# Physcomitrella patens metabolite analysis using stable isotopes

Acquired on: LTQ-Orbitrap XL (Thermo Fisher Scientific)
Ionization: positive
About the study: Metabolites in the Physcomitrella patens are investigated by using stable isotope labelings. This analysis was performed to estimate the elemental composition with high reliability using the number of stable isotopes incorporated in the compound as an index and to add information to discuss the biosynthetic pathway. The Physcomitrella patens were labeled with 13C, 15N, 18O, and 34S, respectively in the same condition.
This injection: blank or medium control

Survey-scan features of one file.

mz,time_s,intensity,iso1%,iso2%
509.272,3397,7.5e3,-,-
621.470,3397,7.5e3,-,-
457.204,3397,7.1e3,-,-
615.335,3397,6.9e3,-,-
509.236,3397,6.6e3,-,-
551.283,3397,6.4e3,-,-
629.314,3397,6.3e3,-,-
781.188,3397,6.1e3,-,-
539.246,3397,6.1e3,-,-
513.231,3397,5.7e3,-,-
379.173,3397,5.4e3,-,-
599.304,3397,5.0e3,-,-
371.167,3397,4.7e3,-,-
609.324,3397,4.7e3,-,-
329.157,3399,1.7e4,-,-
350.217,3399,1.5e4,-,-
515.246,3399,8.9e3,-,-
523.288,3399,8.1e3,-,-
483.220,3399,7.3e3,-,-
575.304,3399,6.3e3,-,-
611.304,3399,6.0e3,-,-
631.331,3399,5.6e3,-,-
309.131,3399,5.5e3,-,-
497.236,3402,1.3e4,-,-
529.262,3402,1.1e4,-,-
415.194,3402,1.1e4,-,-
354.337,3402,1.1e4,-,-
856.207,3402,1.1e4,-,-
386.326,3402,8.6e3,-,-
395.168,3402,8.6e3,-,-
533.381,3402,8.4e3,-,-
585.288,3402,8.3e3,-,-
477.231,3402,7.6e3,-,-
421.220,3402,7.4e3,-,-
583.273,3402,7.2e3,-,-
571.309,3402,6.8e3,-,-
874.178,3402,6.2e3,-,-
481.278,3402,5.8e3,-,-
339.141,3402,5.7e3,-,-
537.303,3402,5.4e3,-,-
